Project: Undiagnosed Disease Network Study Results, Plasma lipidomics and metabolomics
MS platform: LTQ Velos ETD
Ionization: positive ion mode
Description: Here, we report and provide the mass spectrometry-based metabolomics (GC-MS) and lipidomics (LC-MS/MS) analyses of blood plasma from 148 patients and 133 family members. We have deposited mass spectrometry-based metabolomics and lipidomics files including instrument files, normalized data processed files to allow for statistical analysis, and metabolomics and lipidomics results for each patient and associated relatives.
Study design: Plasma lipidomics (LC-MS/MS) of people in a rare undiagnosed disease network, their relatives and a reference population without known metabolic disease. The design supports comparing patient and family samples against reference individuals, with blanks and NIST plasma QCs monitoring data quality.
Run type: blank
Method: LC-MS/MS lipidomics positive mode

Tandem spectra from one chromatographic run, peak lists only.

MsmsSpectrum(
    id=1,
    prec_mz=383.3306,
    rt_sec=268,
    mzs=[157.0331, 163.0338, 211.1041, 247.1247, 253.1479, 284.8156, 295.1739, 322.8552, 365.0642, 366.1888],
    intensities=[119, 73, 79, 73, 85, 214, 69, 107, 1000, 121]
)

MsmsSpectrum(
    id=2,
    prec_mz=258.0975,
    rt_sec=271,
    mzs=[98.9463, 139.0172, 197.2028, 212.1151, 212.9143, 215.2178, 223.2245, 226.2032, 241.1339, 258.0980],
    intensities=[161, 174, 117, 114, 117, 168, 214, 111, 1000, 194]
)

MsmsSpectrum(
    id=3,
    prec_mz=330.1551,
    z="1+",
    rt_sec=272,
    mzs=[186.0551, 207.1159, 245.0900, 269.2589, 271.0961, 272.2325, 288.9490, 312.1716, 313.1104, 330.1600],
    intensities=[207, 1000, 67, 189, 77, 82, 73, 158, 331, 567]
)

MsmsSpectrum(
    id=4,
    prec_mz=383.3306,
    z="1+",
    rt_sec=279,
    mzs=[197.1600, 247.1683, 281.1082, 284.8269, 294.9043, 323.2661, 324.2248, 365.1016, 366.3169, 383.3352],
    intensities=[88, 122, 64, 279, 70, 99, 70, 982, 179, 1000]
)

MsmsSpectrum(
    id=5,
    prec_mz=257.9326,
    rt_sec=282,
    mzs=[98.9430, 151.9438, 169.0236, 191.1281, 197.1827, 198.1237, 213.1976, 214.9832, 239.9728, 241.1401],
    intensities=[91, 73, 96, 117, 66, 67, 131, 83, 440, 1000]
)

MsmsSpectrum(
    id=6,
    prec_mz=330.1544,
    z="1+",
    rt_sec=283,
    mzs=[185.9950, 207.1148, 244.8851, 266.9647, 268.2607, 271.2203, 272.1882, 295.1659, 312.3065, 313.2617],
    intensities=[275, 1000, 64, 78, 365, 51, 131, 51, 188, 254]
)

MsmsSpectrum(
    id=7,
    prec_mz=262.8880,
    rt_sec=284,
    mzs=[105.0270, 135.0567, 151.0861, 164.9086, 203.1580, 207.1288, 217.0103, 227.1887, 244.9967, 246.0149],
    intensities=[48, 58, 91, 297, 66, 57, 75, 100, 1000, 44]
)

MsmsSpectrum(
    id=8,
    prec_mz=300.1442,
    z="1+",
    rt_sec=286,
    mzs=[164.8918, 184.9699, 202.1391, 240.9062, 245.0078, 258.1783, 269.9024, 281.2241, 282.2908, 283.1650],
    intensities=[183, 125, 151, 133, 134, 204, 122, 223, 674, 1000]
)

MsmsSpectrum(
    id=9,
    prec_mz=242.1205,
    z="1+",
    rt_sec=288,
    mzs=[112.1067, 121.0451, 154.0286, 164.8721, 182.0689, 200.0650, 201.0129, 206.1406, 224.1775, 225.1432],
    intensities=[107, 104, 134, 85, 533, 304, 74, 115, 1000, 769]
)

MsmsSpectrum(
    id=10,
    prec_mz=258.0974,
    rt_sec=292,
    mzs=[160.0298, 166.9615, 168.1228, 190.0352, 200.1227, 223.1171, 226.2657, 239.0753, 240.1526, 241.1583],
    intensities=[94, 98, 90, 91, 183, 137, 100, 89, 427, 1000]
)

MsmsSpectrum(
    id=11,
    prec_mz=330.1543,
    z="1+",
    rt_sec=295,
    mzs=[186.1131, 207.1339, 253.0599, 258.1438, 268.2582, 269.3157, 272.1872, 284.1679, 311.9989, 313.1387],
    intensities=[196, 1000, 54, 84, 347, 129, 89, 60, 199, 118]
)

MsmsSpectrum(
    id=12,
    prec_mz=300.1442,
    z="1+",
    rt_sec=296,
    mzs=[153.1653, 180.9540, 188.0492, 239.9232, 241.1098, 242.1505, 255.1706, 265.1635, 282.0496, 283.1655],
    intensities=[110, 121, 101, 113, 135, 85, 217, 82, 591, 1000]
)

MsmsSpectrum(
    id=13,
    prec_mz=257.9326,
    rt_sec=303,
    mzs=[123.0173, 163.0715, 197.9600, 199.0611, 216.2738, 217.1208, 223.2433, 239.1493, 240.1427, 241.1071],
    intensities=[106, 132, 94, 209, 317, 107, 204, 122, 753, 1000]
)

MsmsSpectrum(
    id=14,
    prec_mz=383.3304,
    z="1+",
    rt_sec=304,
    mzs=[137.0471, 157.0301, 163.0418, 253.0575, 281.2290, 284.9058, 322.8409, 325.1116, 365.2029, 366.1744],
    intensities=[66, 93, 67, 68, 66, 192, 120, 58, 1000, 98]
)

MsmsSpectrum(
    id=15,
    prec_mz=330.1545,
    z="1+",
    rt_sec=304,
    mzs=[124.0868, 145.1044, 165.1135, 186.0582, 207.1243, 258.0979, 268.2634, 269.2677, 330.1555],
    intensities=[6, 69, 7, 114, 12, 13, 25, 5, 1000]
)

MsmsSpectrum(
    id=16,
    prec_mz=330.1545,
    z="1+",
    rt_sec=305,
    mzs=[186.1738, 207.0799, 253.1526, 269.3157, 270.2309, 285.2054, 289.1025, 295.2603, 312.2543, 313.2601],
    intensities=[207, 1000, 89, 234, 79, 81, 76, 82, 317, 464]
)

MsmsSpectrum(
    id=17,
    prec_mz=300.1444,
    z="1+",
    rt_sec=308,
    mzs=[165.0859, 170.1490, 177.0407, 210.7660, 243.0247, 254.1292, 272.3290, 282.2880, 283.1730, 283.9611],
    intensities=[210, 150, 84, 86, 99, 161, 85, 867, 1000, 177]
)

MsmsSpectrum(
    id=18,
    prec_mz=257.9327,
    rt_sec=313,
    mzs=[85.0888, 158.1063, 160.9701, 188.1385, 198.1696, 213.1106, 216.1464, 217.0212, 230.2599, 241.1698],
    intensities=[89, 69, 68, 64, 86, 65, 130, 201, 70, 1000]
)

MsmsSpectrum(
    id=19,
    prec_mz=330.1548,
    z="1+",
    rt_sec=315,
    mzs=[186.1461, 207.0373, 244.9674, 268.2466, 269.2611, 272.2010, 295.0660, 311.2787, 312.0641, 313.1028],
    intensities=[133, 1000, 147, 754, 301, 168, 130, 89, 190, 308]
)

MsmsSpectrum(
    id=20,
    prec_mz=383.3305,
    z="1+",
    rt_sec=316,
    mzs=[109.1006, 123.0054, 157.1154, 239.1632, 285.1160, 323.1436, 337.2977, 347.2223, 365.1920, 366.2764],
    intensities=[83, 81, 97, 88, 219, 150, 66, 67, 1000, 182]
)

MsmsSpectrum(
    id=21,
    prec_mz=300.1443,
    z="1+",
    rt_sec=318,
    mzs=[121.0338, 171.0273, 199.1919, 207.1343, 242.1543, 254.2938, 256.0710, 279.7282, 282.2523, 283.2105],
    intensities=[165, 126, 106, 121, 158, 248, 122, 109, 1000, 908]
)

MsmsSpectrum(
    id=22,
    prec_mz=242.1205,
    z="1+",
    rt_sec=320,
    mzs=[98.1193, 167.1049, 182.1079, 184.1001, 196.1575, 200.1202, 206.2252, 212.2707, 224.0963, 225.0749],
    intensities=[97, 114, 649, 79, 207, 298, 94, 232, 1000, 251]
)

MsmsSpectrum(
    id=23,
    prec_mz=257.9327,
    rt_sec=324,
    mzs=[125.1304, 128.0694, 157.0220, 180.2042, 197.2138, 198.0446, 216.1854, 216.9778, 240.2063, 241.2248],
    intensities=[180, 225, 216, 157, 310, 339, 273, 212, 902, 1000]
)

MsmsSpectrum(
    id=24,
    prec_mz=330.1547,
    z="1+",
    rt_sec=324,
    mzs=[145.1044, 165.1132, 186.0582, 207.1239, 258.0976, 268.2632, 269.2665, 330.1556],
    intensities=[72, 7, 118, 14, 11, 29, 9, 1000]
)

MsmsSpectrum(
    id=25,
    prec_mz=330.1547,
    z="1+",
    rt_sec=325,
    mzs=[144.9919, 186.0820, 206.2318, 207.0445, 268.1820, 269.2375, 272.1010, 284.3447, 312.1402, 313.0258],
    intensities=[78, 334, 78, 1000, 700, 282, 129, 76, 236, 214]
)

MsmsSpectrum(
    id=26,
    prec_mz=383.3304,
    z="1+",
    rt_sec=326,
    mzs=[107.1165, 157.0923, 247.2208, 253.0139, 267.1778, 285.0315, 309.2974, 322.8459, 365.1306, 366.1800],
    intensities=[61, 114, 98, 82, 73, 219, 76, 247, 1000, 204]
)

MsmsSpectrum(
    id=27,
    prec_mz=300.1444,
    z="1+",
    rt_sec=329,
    mzs=[168.0965, 200.1752, 211.2154, 226.2651, 245.2150, 258.2576, 268.3179, 272.1691, 282.0907, 283.1555],
    intensities=[116, 151, 118, 183, 135, 103, 100, 344, 617, 1000]
)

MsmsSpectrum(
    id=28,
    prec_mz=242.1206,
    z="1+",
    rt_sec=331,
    mzs=[169.0821, 182.0258, 183.0611, 184.1030, 196.0663, 200.1162, 200.9558, 206.1874, 224.0062, 225.1135],
    intensities=[52, 261, 72, 84, 74, 138, 52, 129, 1000, 141]
)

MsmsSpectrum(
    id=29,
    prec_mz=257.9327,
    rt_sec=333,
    mzs=[198.0110, 199.0519, 213.2161, 216.0060, 222.1990, 226.2457, 229.2026, 239.1057, 240.2573, 241.0904],
    intensities=[303, 209, 206, 156, 152, 162, 167, 503, 913, 1000]
)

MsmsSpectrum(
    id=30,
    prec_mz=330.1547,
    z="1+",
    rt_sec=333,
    mzs=[124.0872, 145.1044, 165.1142, 186.0582, 207.1245, 258.0976, 268.2636, 269.2668, 330.1557],
    intensities=[7, 73, 6, 121, 13, 12, 25, 8, 1000]
)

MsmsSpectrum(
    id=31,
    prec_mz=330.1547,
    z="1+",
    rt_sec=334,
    mzs=[186.0663, 207.1493, 254.1468, 255.1754, 268.2632, 269.2279, 270.9130, 272.2280, 312.1983, 313.2261],
    intensities=[213, 1000, 90, 93, 592, 257, 79, 120, 140, 240]
)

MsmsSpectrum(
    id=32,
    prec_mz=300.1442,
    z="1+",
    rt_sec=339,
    mzs=[164.8618, 167.9617, 212.0556, 228.0465, 240.1641, 240.8037, 254.2166, 258.0954, 281.9679, 283.1079],
    intensities=[93, 102, 54, 102, 527, 109, 97, 264, 708, 1000]
)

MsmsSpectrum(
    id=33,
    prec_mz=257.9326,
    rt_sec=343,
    mzs=[134.9768, 184.0635, 197.1243, 198.1893, 215.0984, 223.0076, 234.9798, 239.1589, 240.0994, 241.0385],
    intensities=[127, 180, 304, 109, 182, 125, 113, 302, 621, 1000]
)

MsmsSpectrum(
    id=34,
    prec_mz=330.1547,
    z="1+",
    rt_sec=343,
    mzs=[145.1043, 165.1137, 186.0581, 207.1243, 258.0974, 268.2633, 269.2662, 330.1555],
    intensities=[77, 6, 118, 13, 11, 32, 10, 1000]
)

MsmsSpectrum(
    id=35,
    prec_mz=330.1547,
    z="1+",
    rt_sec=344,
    mzs=[169.2019, 186.0045, 207.0247, 268.2255, 269.2257, 271.1825, 272.1270, 295.1019, 311.9280, 313.0787],
    intensities=[77, 264, 1000, 963, 336, 77, 97, 149, 363, 386]
)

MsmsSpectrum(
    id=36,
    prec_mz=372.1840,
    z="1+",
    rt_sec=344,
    mzs=[186.0583, 312.8363, 329.8387, 330.8468, 347.8484, 372.1835],
    intensities=[15, 12, 29, 30, 16, 1000]
)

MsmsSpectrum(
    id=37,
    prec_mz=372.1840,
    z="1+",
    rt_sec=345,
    mzs=[185.9538, 269.2093, 286.9491, 312.8291, 329.8538, 337.1880, 354.2065, 355.1492, 355.9841, 356.9364],
    intensities=[185, 173, 144, 237, 460, 148, 574, 1000, 216, 336]
)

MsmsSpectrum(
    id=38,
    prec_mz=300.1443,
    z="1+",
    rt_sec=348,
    mzs=[105.9970, 168.1512, 169.0701, 207.0581, 214.8027, 242.0201, 245.2499, 282.1195, 283.0572, 300.1438],
    intensities=[70, 55, 51, 51, 49, 74, 57, 446, 882, 1000]
)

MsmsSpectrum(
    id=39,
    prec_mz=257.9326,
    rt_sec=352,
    mzs=[171.0278, 192.1728, 198.0719, 212.1229, 213.1485, 214.9286, 216.1673, 239.1895, 240.2981, 241.1512],
    intensities=[86, 89, 125, 93, 117, 197, 135, 173, 594, 1000]
)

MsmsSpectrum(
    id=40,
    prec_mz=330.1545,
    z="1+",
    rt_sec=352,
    mzs=[124.0870, 145.1043, 165.1135, 186.0582, 207.1241, 258.0975, 268.2633, 269.2664, 330.1556],
    intensities=[6, 78, 7, 127, 12, 10, 34, 12, 1000]
)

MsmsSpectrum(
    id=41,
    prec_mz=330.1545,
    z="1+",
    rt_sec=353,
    mzs=[186.0349, 206.2441, 207.0696, 245.1871, 258.2521, 268.2059, 269.2666, 272.2187, 312.2240, 313.2239],
    intensities=[248, 120, 969, 130, 175, 1000, 717, 104, 199, 388]
)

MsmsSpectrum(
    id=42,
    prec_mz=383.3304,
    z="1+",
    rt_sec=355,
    mzs=[157.1841, 175.0877, 229.2198, 253.1820, 323.1633, 325.2872, 339.2519, 355.3320, 365.2602, 366.2949],
    intensities=[77, 68, 76, 74, 200, 62, 68, 73, 1000, 156]
)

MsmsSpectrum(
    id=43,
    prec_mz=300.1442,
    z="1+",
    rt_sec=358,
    mzs=[168.0514, 176.9645, 226.2739, 240.1188, 254.1500, 255.1272, 264.1555, 265.0564, 282.2266, 283.1040],
    intensities=[129, 106, 136, 159, 128, 229, 110, 120, 557, 1000]
)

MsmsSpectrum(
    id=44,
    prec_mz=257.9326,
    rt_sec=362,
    mzs=[123.1278, 132.9275, 172.8912, 186.1264, 200.0621, 215.1581, 217.1205, 239.1666, 240.1850, 241.1408],
    intensities=[311, 257, 195, 240, 355, 250, 189, 352, 1000, 961]
)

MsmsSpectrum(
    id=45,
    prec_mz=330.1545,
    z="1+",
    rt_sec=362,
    mzs=[124.0873, 145.1044, 165.1130, 186.0581, 207.1242, 258.0977, 268.2633, 269.2672, 330.1556],
    intensities=[5, 79, 8, 124, 14, 11, 38, 13, 1000]
)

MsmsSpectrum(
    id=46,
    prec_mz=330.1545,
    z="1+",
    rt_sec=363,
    mzs=[145.0045, 186.0134, 207.0756, 268.1772, 269.2600, 272.1506, 295.0389, 296.2365, 312.1840, 313.1825],
    intensities=[89, 250, 1000, 614, 628, 186, 88, 71, 287, 411]
)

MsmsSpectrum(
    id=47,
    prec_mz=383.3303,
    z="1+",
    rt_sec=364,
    mzs=[163.0298, 247.2261, 253.2319, 271.2283, 284.7811, 295.2299, 323.2801, 347.3264, 365.1901, 366.2389],
    intensities=[76, 77, 77, 66, 117, 89, 109, 95, 1000, 143]
)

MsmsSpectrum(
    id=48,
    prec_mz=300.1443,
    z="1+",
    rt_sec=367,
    mzs=[96.9711, 111.0556, 167.9441, 176.1631, 241.2348, 254.2774, 258.7587, 264.3318, 282.1391, 283.1849],
    intensities=[131, 212, 268, 125, 141, 271, 157, 181, 841, 1000]
)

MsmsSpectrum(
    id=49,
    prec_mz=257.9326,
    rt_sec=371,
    mzs=[156.1539, 173.0065, 184.2157, 198.0577, 211.1760, 215.1820, 223.1416, 239.1682, 240.0403, 241.0810],
    intensities=[154, 150, 176, 267, 201, 165, 194, 380, 752, 1000]
)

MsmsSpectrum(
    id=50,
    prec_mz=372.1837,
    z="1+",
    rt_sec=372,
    mzs=[186.0446, 312.1400, 313.1765, 314.2169, 329.8572, 354.1944, 355.2255, 356.1068, 356.9925, 372.1862],
    intensities=[57, 47, 40, 59, 62, 198, 196, 712, 51, 1000]
)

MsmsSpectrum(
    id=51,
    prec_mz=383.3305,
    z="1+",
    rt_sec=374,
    mzs=[123.0436, 156.9973, 163.1930, 213.0395, 247.0891, 253.1201, 322.9637, 347.2820, 365.2113, 366.2176],
    intensities=[73, 136, 84, 71, 167, 71, 210, 77, 1000, 244]
)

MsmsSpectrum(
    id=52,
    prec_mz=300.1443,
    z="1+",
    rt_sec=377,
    mzs=[98.0734, 99.0075, 173.0297, 211.2368, 240.0797, 258.0363, 268.3262, 282.2272, 283.1819, 284.3124],
    intensities=[153, 145, 177, 320, 288, 239, 275, 822, 1000, 278]
)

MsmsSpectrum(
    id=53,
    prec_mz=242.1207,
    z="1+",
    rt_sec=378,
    mzs=[171.0974, 182.1878, 183.1528, 196.2391, 200.1884, 201.0462, 206.1718, 210.1752, 224.1012, 225.1559],
    intensities=[263, 704, 313, 141, 264, 153, 381, 201, 1000, 541]
)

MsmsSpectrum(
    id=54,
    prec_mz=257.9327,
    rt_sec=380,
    mzs=[142.1059, 168.0668, 184.1989, 198.1300, 212.9564, 215.9860, 222.8879, 239.1007, 240.1172, 241.1794],
    intensities=[93, 81, 84, 105, 87, 89, 219, 151, 597, 1000]
)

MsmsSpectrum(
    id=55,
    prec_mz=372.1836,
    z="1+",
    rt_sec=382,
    mzs=[207.0838, 259.1409, 269.2955, 295.2866, 313.9256, 329.8503, 354.1180, 355.2922, 356.0343, 356.9515],
    intensities=[36, 34, 40, 30, 46, 37, 111, 123, 1000, 51]
)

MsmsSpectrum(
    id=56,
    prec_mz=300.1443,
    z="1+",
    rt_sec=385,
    mzs=[124.0177, 138.0576, 239.9644, 254.0325, 256.2622, 265.3105, 266.0797, 282.2235, 283.1178, 284.0078],
    intensities=[388, 243, 329, 442, 278, 276, 276, 799, 1000, 652]
)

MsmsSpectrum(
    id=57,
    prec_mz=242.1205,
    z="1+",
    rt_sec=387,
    mzs=[100.0756, 117.1323, 160.0017, 177.8035, 182.0237, 196.1440, 200.0972, 214.2495, 223.9567, 225.1044],
    intensities=[114, 124, 132, 102, 864, 170, 281, 482, 1000, 863]
)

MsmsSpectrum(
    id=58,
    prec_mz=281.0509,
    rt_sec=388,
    mzs=[104.9929, 150.0275, 265.0191, 281.0513],
    intensities=[5, 8, 9, 1000]
)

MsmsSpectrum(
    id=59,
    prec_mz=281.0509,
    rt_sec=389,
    mzs=[150.1739, 150.9922, 206.0932, 207.0544, 221.1490, 223.0611, 237.2985, 245.1731, 263.1530, 264.1892],
    intensities=[61, 114, 291, 655, 142, 86, 60, 230, 1000, 74]
)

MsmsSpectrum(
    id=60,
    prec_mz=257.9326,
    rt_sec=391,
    mzs=[108.0924, 123.0643, 129.0085, 140.0450, 197.0372, 216.0513, 221.0403, 230.2296, 240.2038, 241.1018],
    intensities=[105, 128, 154, 224, 102, 141, 131, 244, 230, 1000]
)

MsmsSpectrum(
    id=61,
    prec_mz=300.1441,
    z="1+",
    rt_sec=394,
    mzs=[157.0084, 168.0272, 240.3026, 245.1813, 254.2686, 257.9875, 268.3283, 281.2894, 282.2466, 283.1558],
    intensities=[114, 189, 173, 203, 172, 390, 138, 108, 645, 1000]
)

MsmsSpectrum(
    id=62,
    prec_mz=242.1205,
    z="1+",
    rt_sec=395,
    mzs=[98.0017, 109.0359, 123.0177, 182.0054, 196.1537, 200.0873, 206.1438, 208.2154, 224.0685, 225.1660],
    intensities=[45, 55, 86, 333, 84, 138, 85, 47, 1000, 201]
)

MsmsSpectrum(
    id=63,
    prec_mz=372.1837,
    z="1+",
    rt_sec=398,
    mzs=[269.3294, 312.0872, 313.2158, 314.1392, 329.8946, 354.1832, 355.2505, 356.0933, 356.9198, 372.1789],
    intensities=[64, 66, 45, 45, 58, 178, 157, 65, 57, 1000]
)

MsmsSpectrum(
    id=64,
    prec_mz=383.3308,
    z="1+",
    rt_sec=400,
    mzs=[81.0390, 239.2318, 247.2208, 252.8338, 295.1291, 323.2612, 325.2642, 337.3699, 365.2573, 366.2985],
    intensities=[93, 117, 146, 95, 91, 141, 106, 100, 1000, 161]
)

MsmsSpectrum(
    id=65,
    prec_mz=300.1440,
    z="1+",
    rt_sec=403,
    mzs=[184.1170, 215.8214, 236.0826, 240.1132, 247.0071, 254.9911, 265.2061, 272.1433, 282.0807, 283.1063],
    intensities=[107, 109, 177, 131, 140, 109, 308, 142, 699, 1000]
)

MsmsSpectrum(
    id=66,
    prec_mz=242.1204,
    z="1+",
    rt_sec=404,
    mzs=[168.2049, 170.1122, 184.1177, 195.1886, 198.2118, 200.1010, 207.2568, 215.0799, 224.1317, 225.2504],
    intensities=[350, 257, 395, 197, 399, 433, 228, 182, 1000, 988]
)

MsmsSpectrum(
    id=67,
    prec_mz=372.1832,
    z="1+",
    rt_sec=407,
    mzs=[258.9458, 260.2018, 269.2497, 298.0731, 313.0179, 330.0353, 354.2481, 355.1115, 356.0399, 356.8727],
    intensities=[289, 141, 349, 161, 224, 448, 726, 1000, 288, 160]
)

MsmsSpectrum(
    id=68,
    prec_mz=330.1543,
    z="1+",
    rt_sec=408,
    mzs=[124.0868, 145.1043, 165.1138, 186.0581, 207.1241, 258.0965, 268.2633, 269.2666, 330.1556],
    intensities=[6, 80, 7, 129, 14, 11, 56, 17, 1000]
)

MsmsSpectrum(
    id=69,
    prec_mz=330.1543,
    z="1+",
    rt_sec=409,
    mzs=[185.9462, 207.0663, 256.1955, 268.2208, 269.2346, 270.2484, 272.1692, 295.1675, 312.1281, 313.0858],
    intensities=[199, 789, 92, 1000, 692, 124, 158, 116, 167, 423]
)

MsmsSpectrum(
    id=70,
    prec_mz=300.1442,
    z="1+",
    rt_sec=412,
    mzs=[107.0880, 140.0891, 166.1708, 227.2105, 239.9853, 241.0781, 258.1997, 265.1359, 282.2272, 283.3022],
    intensities=[237, 213, 237, 304, 195, 221, 236, 251, 873, 1000]
)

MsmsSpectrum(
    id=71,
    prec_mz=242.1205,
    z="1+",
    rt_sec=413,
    mzs=[128.1586, 152.0495, 169.1950, 181.1601, 182.1428, 200.2001, 201.1707, 207.1800, 224.2191, 225.1651],
    intensities=[122, 90, 164, 133, 529, 371, 102, 90, 1000, 765]
)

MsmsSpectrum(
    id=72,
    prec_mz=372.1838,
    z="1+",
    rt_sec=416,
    mzs=[186.0417, 260.2971, 269.2449, 312.2862, 313.2243, 330.0034, 337.1417, 354.1249, 355.1338, 356.1116],
    intensities=[253, 234, 247, 286, 209, 209, 402, 1000, 885, 446]
)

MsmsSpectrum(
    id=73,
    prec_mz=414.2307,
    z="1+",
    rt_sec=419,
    mzs=[277.8148, 301.0343, 302.2934, 328.8365, 357.0667, 379.2238, 395.2478, 396.1608, 397.1278, 405.7549],
    intensities=[210, 696, 208, 553, 768, 306, 278, 940, 1000, 329]
)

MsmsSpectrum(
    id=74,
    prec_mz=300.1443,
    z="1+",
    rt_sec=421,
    mzs=[113.0452, 153.0130, 193.2236, 201.2573, 236.1540, 240.2916, 245.0098, 254.0770, 282.2709, 283.2341],
    intensities=[207, 91, 159, 92, 107, 654, 120, 582, 668, 1000]
)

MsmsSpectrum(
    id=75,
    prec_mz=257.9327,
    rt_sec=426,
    mzs=[99.1263, 103.1123, 173.1722, 197.1935, 212.1894, 215.9559, 230.1510, 239.2745, 240.2685, 241.1526],
    intensities=[189, 169, 113, 115, 151, 161, 112, 385, 759, 1000]
)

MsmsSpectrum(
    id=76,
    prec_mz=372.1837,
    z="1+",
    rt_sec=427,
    mzs=[207.1342, 269.2983, 287.0270, 295.2146, 314.2427, 337.1923, 354.2055, 355.2971, 356.1404, 356.9715],
    intensities=[297, 470, 423, 310, 283, 445, 885, 1000, 341, 289]
)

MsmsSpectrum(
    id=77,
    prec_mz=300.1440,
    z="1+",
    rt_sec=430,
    mzs=[95.9554, 124.0652, 125.0950, 137.0207, 224.1868, 227.2419, 240.0711, 258.2381, 282.2574, 283.1393],
    intensities=[281, 167, 222, 248, 255, 428, 214, 179, 901, 1000]
)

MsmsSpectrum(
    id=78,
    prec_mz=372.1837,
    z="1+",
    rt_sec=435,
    mzs=[249.1510, 258.7981, 260.1495, 263.0567, 269.2107, 329.9796, 337.1205, 354.2744, 355.1677, 356.1018],
    intensities=[164, 261, 156, 190, 204, 251, 283, 514, 1000, 651]
)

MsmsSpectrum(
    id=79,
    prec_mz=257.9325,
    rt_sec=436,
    mzs=[111.0171, 128.1193, 137.0570, 173.0674, 182.0611, 198.1317, 211.0863, 239.1823, 240.2161, 241.1478],
    intensities=[109, 204, 132, 266, 136, 223, 160, 179, 1000, 990]
)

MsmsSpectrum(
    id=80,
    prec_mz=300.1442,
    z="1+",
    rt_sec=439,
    mzs=[157.1589, 201.1794, 239.2178, 239.9460, 254.2472, 254.9062, 258.2120, 268.1791, 282.2382, 283.2912],
    intensities=[122, 87, 110, 158, 109, 110, 316, 129, 317, 1000]
)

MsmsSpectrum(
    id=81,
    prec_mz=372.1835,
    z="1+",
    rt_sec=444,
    mzs=[198.2062, 260.2439, 269.3115, 311.1632, 312.1237, 314.3784, 337.3245, 355.3347, 356.0701, 357.0616],
    intensities=[14, 23, 18, 15, 32, 16, 20, 124, 1000, 18]
)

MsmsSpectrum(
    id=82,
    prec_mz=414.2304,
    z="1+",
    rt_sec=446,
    mzs=[301.1046, 302.1973, 326.8261, 329.0197, 354.2905, 357.2096, 368.4158, 395.3832, 396.2377, 397.1614],
    intensities=[424, 151, 461, 302, 261, 1000, 135, 231, 544, 963]
)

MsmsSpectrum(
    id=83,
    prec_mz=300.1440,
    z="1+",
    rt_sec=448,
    mzs=[101.0939, 114.1288, 212.0844, 236.2253, 240.1204, 256.0885, 258.2210, 272.2243, 282.2530, 283.2057],
    intensities=[154, 97, 123, 126, 329, 115, 157, 140, 590, 1000]
)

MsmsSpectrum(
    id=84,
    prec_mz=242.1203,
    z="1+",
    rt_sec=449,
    mzs=[98.0038, 106.0193, 128.1228, 135.0817, 182.0606, 196.0198, 200.2554, 214.1797, 224.1409, 225.2582],
    intensities=[159, 185, 185, 129, 465, 766, 306, 232, 1000, 381]
)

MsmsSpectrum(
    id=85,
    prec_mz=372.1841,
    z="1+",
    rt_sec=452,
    mzs=[186.0581, 372.1839],
    intensities=[8, 1000]
)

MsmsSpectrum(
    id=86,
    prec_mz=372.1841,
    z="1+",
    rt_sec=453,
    mzs=[186.0498, 240.1648, 259.1793, 260.2554, 269.3343, 287.0578, 337.1841, 354.1662, 355.1669, 356.0289],
    intensities=[40, 62, 42, 49, 89, 55, 56, 232, 357, 1000]
)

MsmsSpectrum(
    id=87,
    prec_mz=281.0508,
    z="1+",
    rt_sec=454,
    mzs=[104.9911, 144.0635, 149.0230, 150.0270, 172.8294, 202.9145, 209.2670, 219.0376, 265.0195, 281.0513],
    intensities=[20, 17, 13, 25, 14, 14, 14, 14, 19, 1000]
)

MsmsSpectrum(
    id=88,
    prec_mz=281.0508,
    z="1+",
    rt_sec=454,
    mzs=[151.0105, 205.0631, 206.0721, 207.0832, 221.2247, 222.1223, 223.2836, 235.2077, 245.1737, 263.1833],
    intensities=[149, 146, 241, 488, 63, 58, 80, 142, 267, 1000]
)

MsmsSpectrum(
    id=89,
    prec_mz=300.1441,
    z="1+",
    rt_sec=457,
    mzs=[72.0843, 123.0659, 123.8914, 149.0625, 168.1231, 239.2944, 240.0796, 240.9981, 282.1207, 283.1972],
    intensities=[138, 132, 142, 176, 257, 163, 231, 127, 1000, 993]
)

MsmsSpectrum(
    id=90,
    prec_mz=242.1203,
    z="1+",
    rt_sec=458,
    mzs=[127.1429, 128.0583, 146.8922, 166.0086, 182.0896, 199.8444, 200.9250, 207.1755, 224.2412, 225.1293],
    intensities=[94, 113, 82, 93, 657, 632, 207, 123, 1000, 815]
)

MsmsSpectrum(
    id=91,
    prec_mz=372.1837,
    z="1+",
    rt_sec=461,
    mzs=[186.0582, 372.1835],
    intensities=[11, 1000]
)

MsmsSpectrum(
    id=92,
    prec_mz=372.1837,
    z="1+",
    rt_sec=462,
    mzs=[260.1810, 269.2657, 286.9125, 312.1895, 328.2296, 336.0669, 354.2278, 355.1628, 355.9643, 356.8244],
    intensities=[431, 214, 213, 249, 145, 171, 691, 1000, 335, 263]
)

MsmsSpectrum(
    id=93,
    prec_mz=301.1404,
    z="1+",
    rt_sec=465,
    mzs=[149.1112, 157.1682, 159.0269, 241.1909, 255.2662, 255.8980, 259.1412, 283.2170, 284.1687, 301.1367],
    intensities=[23, 22, 27, 41, 49, 26, 62, 192, 90, 1000]
)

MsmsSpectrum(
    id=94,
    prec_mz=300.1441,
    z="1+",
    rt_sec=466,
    mzs=[101.9814, 114.0634, 127.1087, 168.0576, 204.2574, 240.1833, 240.9347, 258.1211, 282.1140, 283.2772],
    intensities=[299, 183, 182, 405, 171, 745, 378, 358, 673, 1000]
)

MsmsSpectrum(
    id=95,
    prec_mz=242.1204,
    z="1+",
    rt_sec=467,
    mzs=[99.0226, 106.0520, 165.1212, 182.0750, 183.2194, 196.1487, 200.1550, 214.2540, 224.1355, 225.1967],
    intensities=[112, 88, 103, 402, 258, 120, 331, 128, 1000, 189]
)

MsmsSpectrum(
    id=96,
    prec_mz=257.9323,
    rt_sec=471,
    mzs=[167.1992, 184.0960, 185.9930, 198.0752, 199.1864, 212.2622, 215.1259, 223.0792, 225.1526, 241.2511],
    intensities=[63, 74, 110, 182, 96, 106, 119, 141, 74, 1000]
)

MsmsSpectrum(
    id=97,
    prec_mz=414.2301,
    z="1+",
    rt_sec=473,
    mzs=[301.1122, 302.1761, 328.9053, 355.1114, 356.2380, 357.2216, 395.2878, 396.2727, 397.1309, 406.0105],
    intensities=[901, 220, 617, 185, 197, 898, 408, 1000, 946, 256]
)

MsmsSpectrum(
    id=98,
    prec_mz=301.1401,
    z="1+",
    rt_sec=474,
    mzs=[105.0148, 212.7999, 215.0455, 240.1858, 240.8657, 255.2814, 259.1570, 273.2616, 283.3119, 284.2133],
    intensities=[27, 55, 24, 1000, 74, 41, 33, 27, 111, 29]
)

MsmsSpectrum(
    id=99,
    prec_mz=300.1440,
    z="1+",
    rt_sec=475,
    mzs=[123.0483, 154.1616, 168.1422, 240.1986, 241.2003, 245.2689, 272.1793, 282.2349, 283.2036, 285.2575],
    intensities=[416, 140, 257, 505, 393, 361, 267, 751, 1000, 167]
)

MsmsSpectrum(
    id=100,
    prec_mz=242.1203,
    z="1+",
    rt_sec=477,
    mzs=[142.1357, 182.0110, 183.0646, 189.1790, 196.1924, 197.1680, 209.0320, 223.1526, 224.2573, 225.2477],
    intensities=[268, 669, 169, 222, 199, 173, 259, 260, 1000, 810]
)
